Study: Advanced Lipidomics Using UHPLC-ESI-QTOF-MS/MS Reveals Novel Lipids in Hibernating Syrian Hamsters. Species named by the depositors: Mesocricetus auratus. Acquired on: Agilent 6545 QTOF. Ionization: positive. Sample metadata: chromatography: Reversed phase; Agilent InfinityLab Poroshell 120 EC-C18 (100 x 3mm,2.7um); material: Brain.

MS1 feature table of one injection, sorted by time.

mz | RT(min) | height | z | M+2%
311.007 | 17.12 | 4.5e2 | - | -
216.959 | 17.13 | 4.6e2 | - | -
178.133 | 17.15 | 5.1e2 | - | -
409.320 | 17.15 | 5.1e2 | - | -
480.989 | 17.16 | 5.4e2 | - | -
464.994 | 17.16 | 6.8e2 | - | -
224.128 | 17.16 | 4.7e2 | - | -
294.206 | 17.18 | 5.4e2 | - | -
128.126 | 17.19 | 5.6e2 | - | -
443.346 | 17.19 | 5.1e2 | - | -
363.310 | 17.19 | 4.6e2 | - | -
453.398 | 17.21 | 4.6e2 | - | -
267.017 | 17.22 | 5.8e2 | - | -
104.107 | 17.23 | 5.6e2 | - | -
234.185 | 17.25 | 5.1e2 | - | -
151.096 | 17.26 | 5.4e2 | - | -
388.317 | 17.28 | 5.1e2 | - | -
963.906 | 17.30 | 7.0e2 | - | -
167.154 | 17.31 | 6.8e2 | - | -
419.315 | 17.31 | 5.0e2 | - | -
696.649 | 17.31 | 4.6e2 | - | -
405.368 | 17.31 | 4.6e2 | - | -
964.910 | 17.32 | 5.1e2 | - | -
497.424 | 17.32 | 5.0e2 | - | -
198.993 | 17.33 | 5.6e2 | - | -
463.316 | 17.33 | 4.7e2 | - | -
327.201 | 17.34 | 5.4e2 | - | -
665.460 | 17.34 | 4.7e2 | - | -
527.435 | 17.37 | 7.5e2 | - | -
182.165 | 17.37 | 5.3e2 | - | -
226.987 | 17.37 | 4.9e2 | - | -
131.162 | 17.40 | 5.0e2 | - | -
615.486 | 17.42 | 4.7e2 | - | -
405.368 | 17.44 | 5.0e2 | - | -
370.991 | 17.44 | 4.7e2 | - | -
344.228 | 17.44 | 1.2e3 | - | -
377.330 | 17.44 | 5.2e2 | - | -
143.125 | 17.45 | 5.2e2 | - | -
445.381 | 17.45 | 4.9e2 | - | -
159.037 | 17.48 | 5.6e2 | - | -
392.991 | 17.49 | 4.7e2 | - | -
371.318 | 17.52 | 9.9e2 | - | -
118.123 | 17.52 | 5.1e2 | - | -
607.017 | 17.55 | 4.8e2 | - | -
104.107 | 17.55 | 4.7e2 | - | -
100.076 | 17.58 | 6.7e2 | - | -
608.384 | 17.58 | 4.6e2 | - | -
702.535 | 17.58 | 5.0e2 | - | -
572.452 | 17.59 | 6.4e2 | - | -
214.253 | 17.61 | 6.6e2 | - | -
143.125 | 17.61 | 5.6e2 | - | -
429.377 | 17.61 | 4.9e2 | - | -
234.185 | 17.62 | 6.2e2 | - | -
385.178 | 17.62 | 4.8e2 | - | -
425.367 | 17.63 | 4.9e2 | - | -
435.266 | 17.64 | 5.0e2 | - | -
557.446 | 17.66 | 5.6e2 | - | -
506.389 | 17.66 | 5.4e2 | - | -
326.378 | 17.67 | 1.7e3 | - | -
226.989 | 17.68 | 4.9e2 | - | -
242.285 | 17.68 | 4.6e2 | - | -
453.398 | 17.68 | 4.6e2 | - | -
357.147 | 17.69 | 5.2e2 | - | -
923.012 | 17.69 | 1.7e3 | - | -
230.248 | 17.72 | 5.3e2 | - | -
128.125 | 17.72 | 5.8e2 | - | -
333.334 | 17.73 | 5.5e2 | - | -
371.162 | 17.74 | 6.1e2 | - | -
313.023 | 17.76 | 4.8e2 | - | -
388.318 | 17.80 | 4.6e2 | - | -
239.022 | 17.80 | 4.5e2 | - | -
428.376 | 17.82 | 4.8e2 | - | -
285.030 | 17.82 | 4.5e2 | - | -
100.113 | 17.83 | 5.4e2 | - | -
190.126 | 17.83 | 4.5e2 | - | -
100.076 | 17.83 | 7.1e2 | - | -
150.113 | 17.83 | 6.1e2 | - | -
327.201 | 17.83 | 5.6e2 | - | -
157.140 | 17.85 | 6.1e2 | - | -
327.002 | 17.85 | 4.7e2 | - | -
226.987 | 17.85 | 5.0e2 | - | -
242.006 | 17.85 | 4.8e2 | - | -
432.280 | 17.86 | 1.2e3 | - | -
198.994 | 17.86 | 5.2e2 | - | -
350.326 | 17.86 | 4.6e2 | - | -
377.331 | 17.87 | 5.4e2 | - | -
285.334 | 17.87 | 5.2e2 | - | -
172.115 | 17.88 | 4.9e2 | - | -
665.459 | 17.89 | 4.6e2 | - | -
588.985 | 17.91 | 5.6e2 | - | -
977.922 | 17.92 | 6.0e2 | - | -
159.000 | 17.94 | 5.9e2 | - | -
184.980 | 17.94 | 5.0e2 | - | -
505.386 | 17.95 | 1.8e3 | 1 | -
546.997 | 17.95 | 9.4e2 | - | -
131.162 | 17.95 | 7.6e2 | - | -
323.007 | 17.95 | 7.5e2 | - | -
644.996 | 17.95 | 6.0e2 | - | -
480.989 | 17.95 | 5.2e2 | - | -
768.985 | 17.95 | 5.2e2 | - | -
421.005 | 17.95 | 9.0e2 | - | -
670.989 | 17.95 | 6.6e2 | - | -
227.001 | 17.95 | 5.1e2 | - | -
531.003 | 17.96 | 9.0e2 | - | -
556.997 | 17.96 | 6.9e2 | - | -
351.003 | 17.96 | 6.5e2 | - | -
226.990 | 17.96 | 4.8e2 | - | -
449.000 | 17.96 | 1.0e3 | - | -
164.129 | 17.96 | 9.6e2 | - | -
654.996 | 17.96 | 8.3e2 | - | -
405.010 | 17.96 | 7.8e2 | - | -
572.992 | 17.96 | 6.5e2 | - | -
752.993 | 17.96 | 5.1e2 | - | -
433.006 | 17.97 | 9.7e2 | - | -
228.984 | 17.97 | 8.1e2 | - | -
515.009 | 17.97 | 6.8e2 | - | -
392.991 | 17.97 | 6.7e2 | - | -
242.977 | 17.98 | 4.9e2 | - | -
106.966 | 17.99 | 5.6e2 | - | -
104.107 | 17.99 | 6.2e2 | - | -
188.970 | 18.00 | 6.2e2 | - | -
511.399 | 18.00 | 5.0e2 | - | -
246.925 | 18.01 | 4.9e2 | - | -
206.910 | 18.01 | 5.5e2 | - | -
164.921 | 18.02 | 2.2e3 | - | -
844.610 | 18.02 | 7.9e2 | 1 | -
846.624 | 18.02 | 5.9e2 | - | -
306.854 | 18.02 | 5.4e2 | - | -
103.956 | 18.03 | 7.0e2 | - | -
248.898 | 18.03 | 6.9e2 | - | -
818.592 | 18.04 | 1.0e3 | 1 | -
108.904 | 18.04 | 1.3e3 | - | -
215.224 | 18.05 | 8.5e2 | - | -
106.905 | 18.05 | 1.3e3 | - | -
230.957 | 18.06 | 4.9e2 | - | -
227.224 | 18.08 | 6.6e2 | - | -
760.588 | 18.09 | 4.9e2 | - | -
178.124 | 18.10 | 5.5e2 | - | -
182.166 | 18.13 | 5.6e2 | - | -
184.074 | 18.14 | 7.3e2 | - | -
124.113 | 18.14 | 4.8e2 | - | -
164.926 | 18.16 | 4.6e2 | - | -
138.128 | 18.18 | 5.4e2 | - | -
157.109 | 18.19 | 1.7e3 | - | -
157.975 | 18.21 | 6.7e2 | - | -
258.182 | 18.21 | 5.2e2 | - | -
287.209 | 18.21 | 4.8e2 | - | -
100.076 | 18.27 | 5.0e2 | - | -
155.974 | 18.28 | 8.5e2 | - | -
230.957 | 18.28 | 4.9e2 | - | -
100.112 | 18.31 | 5.0e2 | - | -
101.107 | 18.31 | 6.0e2 | - | -
124.112 | 18.39 | 4.9e2 | - | -
156.076 | 18.42 | 4.6e2 | - | -
176.139 | 18.44 | 4.9e2 | - | -
138.128 | 18.46 | 5.2e2 | - | -
226.134 | 18.47 | 6.4e2 | - | -
101.107 | 18.53 | 4.7e2 | - | -
104.107 | 18.67 | 4.8e2 | - | -
258.181 | 18.69 | 4.6e2 | - | -
399.316 | 18.69 | 4.6e2 | - | -
300.201 | 18.76 | 5.0e2 | - | -
104.107 | 18.77 | 4.7e2 | - | -
343.296 | 18.78 | 5.0e2 | - | -
476.305 | 18.80 | 4.6e2 | - | -
258.181 | 18.81 | 4.7e2 | - | -
206.916 | 18.82 | 4.6e2 | - | -
184.170 | 18.84 | 5.2e2 | - | -
162.112 | 18.90 | 4.8e2 | - | -
130.086 | 18.91 | 4.5e2 | - | -
